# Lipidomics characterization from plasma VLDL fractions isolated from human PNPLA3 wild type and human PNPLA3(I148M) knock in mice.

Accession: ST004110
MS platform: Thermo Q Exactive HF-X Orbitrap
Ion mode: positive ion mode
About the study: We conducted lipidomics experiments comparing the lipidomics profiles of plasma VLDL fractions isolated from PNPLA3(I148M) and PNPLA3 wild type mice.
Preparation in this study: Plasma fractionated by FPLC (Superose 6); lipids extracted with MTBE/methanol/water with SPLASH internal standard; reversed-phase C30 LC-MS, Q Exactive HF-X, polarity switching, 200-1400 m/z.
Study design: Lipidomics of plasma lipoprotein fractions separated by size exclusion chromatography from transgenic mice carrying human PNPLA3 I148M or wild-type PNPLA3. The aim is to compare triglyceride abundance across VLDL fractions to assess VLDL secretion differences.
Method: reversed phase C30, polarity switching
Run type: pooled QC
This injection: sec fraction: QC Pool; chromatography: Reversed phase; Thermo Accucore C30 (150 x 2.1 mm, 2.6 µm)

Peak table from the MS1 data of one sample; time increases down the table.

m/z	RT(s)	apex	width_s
732.5471	850	2.4e5	15
785.6873	850	2.3e5	17
716.5517	850	2.2e5	42
679.6338	850	2.1e5	14
772.0767	850	2.1e5	6
274.2010	850	2.0e5	76
512.3002	850	1.9e5	7
290.1818	850	1.8e5	226
637.6237	850	1.8e5	17
201.1595	850	1.8e5	72
760.6508	850	4.8e5	6
770.6885	850	2.5e5	29
281.1217	852	1.8e5	71
784.6393	853	2.0e5	8
336.2736	853	1.8e5	4
783.6359	855	3.3e5	10
359.1670	855	2.1e5	134
248.1349	855	1.8e5	5
806.5692	856	6.0e5	3
628.4992	856	4.4e5	11
443.3337	856	3.8e5	4
659.5131	856	2.8e5	9
336.3255	856	2.5e5	50
242.0344	856	2.1e5	20
790.5882	856	2.0e5	16
384.3467	856	1.9e5	16
541.4500	856	1.8e5	9
672.5252	856	2.8e5	45
374.3025	856	2.2e5	41
248.0452	856	2.1e5	7
634.5401	857	4.0e5	6
794.5606	857	2.3e5	7
789.6102	857	2.1e5	15
227.1000	858	1.8e5	7
537.3946	859	3.7e5	7
532.4392	859	3.0e5	9
814.7134	859	2.3e5	24
513.4190	859	1.9e5	80
211.0922	859	1.8e5	111
310.2347	860	1.9e5	34
266.1724	861	1.8e5	15
786.6831	861	4.2e5	28
759.6726	861	4.1e5	11
739.5712	861	3.9e5	30
202.9023	861	3.2e5	10
392.3131	861	2.4e5	29
751.6321	861	2.1e5	33
202.6515	862	6.5e5	9
725.6871	862	3.5e5	13
619.5956	862	2.1e5	57
822.0926	862	2.1e5	5
202.8961	862	4.6e5	9
747.5225	862	2.7e5	24
757.6214	863	3.3e5	8
559.5173	863	3.0e5	9
223.0696	863	2.5e5	11
424.7769	863	2.3e5	10
225.0649	863	1.8e5	6
1153.2765	864	4.2e5	6
1174.3436	864	3.0e5	6
265.0031	864	1.9e5	69
1173.3367	865	2.4e5	5
1151.2755	865	2.4e5	6
227.1863	865	1.8e5	20
350.2978	866	1.8e5	16
1152.2782	867	3.2e5	6
537.5353	867	3.2e5	13
1073.9442	868	5.8e5	11
1151.3289	868	3.9e5	6
838.6230	868	2.9e5	19
466.4088	868	2.1e5	76
1067.9436	868	5.0e5	12
578.5699	868	1.8e5	74
1022.8335	868	6.5e5	12
1003.8404	868	5.3e5	12
744.2059	868	2.1e5	6
251.4585	868	1.8e5	13
981.8597	869	4.0e5	10
998.8857	869	2.7e5	8
245.9630	869	2.5e5	8
1074.9478	869	2.0e5	8
982.2567	869	2.4e5	7
1097.9735	869	2.2e5	14
288.9215	869	2.0e5	27
1113.9677	869	1.8e5	14
285.2976	869	1.8e5	11
1159.0149	870	3.2e5	10
809.6527	870	2.7e5	9
1056.9621	870	2.1e5	10
275.1168	870	2.1e5	10
1031.9410	871	2.3e5	9
1098.9737	871	1.8e5	6
982.8627	871	3.3e5	10
1022.9603	871	2.2e5	7
1158.0111	872	4.2e5	10
284.2063	872	1.8e5	5
1041.9274	872	6.7e5	12
1004.8442	872	4.3e5	9
1112.9664	872	2.3e5	8
1021.9591	872	2.1e5	7
